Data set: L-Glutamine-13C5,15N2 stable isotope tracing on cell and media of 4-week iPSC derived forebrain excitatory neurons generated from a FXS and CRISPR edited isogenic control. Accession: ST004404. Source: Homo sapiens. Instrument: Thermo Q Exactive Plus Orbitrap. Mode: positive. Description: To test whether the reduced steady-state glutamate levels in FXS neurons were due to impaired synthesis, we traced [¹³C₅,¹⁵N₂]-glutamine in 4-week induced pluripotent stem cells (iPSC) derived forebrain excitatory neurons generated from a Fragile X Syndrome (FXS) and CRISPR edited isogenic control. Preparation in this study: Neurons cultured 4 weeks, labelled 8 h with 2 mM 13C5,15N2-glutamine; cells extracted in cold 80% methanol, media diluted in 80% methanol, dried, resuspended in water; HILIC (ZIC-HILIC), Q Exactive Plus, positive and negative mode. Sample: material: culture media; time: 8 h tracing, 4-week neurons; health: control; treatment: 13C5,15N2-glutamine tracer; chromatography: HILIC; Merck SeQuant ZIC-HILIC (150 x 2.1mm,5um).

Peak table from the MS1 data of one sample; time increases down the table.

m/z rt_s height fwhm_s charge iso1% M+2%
340.268 898 3.4e4 22 - - -
75.064 899 5.9e4 70 - - -
198.149 899 4.1e4 14 - - -
173.117 899 3.3e4 9 - - -
280.984 901 8.3e4 144 - - -
126.074 901 4.5e4 40 - - -
238.180 901 4.4e4 29 - - -
253.216 901 3.6e4 13 - - -
197.009 902 7.3e4 121 - - -
256.984 902 4.2e4 68 - - -
122.007 904 2.3e5 195 - - -
82.014 904 7.4e4 156 - - -
180.113 904 4.8e4 19 - - -
114.105 904 4.1e4 27 - - -
166.065 905 1.8e5 340 - - -
186.961 905 9.0e4 128 - - -
212.165 905 4.9e4 13 - - -
197.092 905 4.4e4 33 - - -
136.112 905 4.0e4 11 - - -
198.128 905 3.6e4 24 - - -
127.123 905 3.3e4 6 - - -
286.958 907 5.3e4 179 - - -
232.170 907 3.8e4 27 - - -
186.124 907 3.8e4 9 - - -
83.050 908 4.8e4 145 - - -
254.175 908 4.6e4 153 - - -
115.070 909 4.6e4 129 - - -
309.227 909 4.4e4 27 - - -
133.086 911 4.6e4 27 - - -
205.109 911 4.2e4 16 - - -
212.085 911 3.8e4 13 - - -
184.920 911 3.2e4 13 - - -
139.075 912 4.4e4 11 - - -
163.033 914 7.6e4 210 - - -
141.091 914 5.9e4 20 - - -
202.918 914 5.7e4 188 - - -
292.908 914 5.2e4 27 - - -
219.989 914 5.1e4 111 - - -
192.102 914 5.0e4 27 - - -
122.060 914 4.9e4 63 - - -
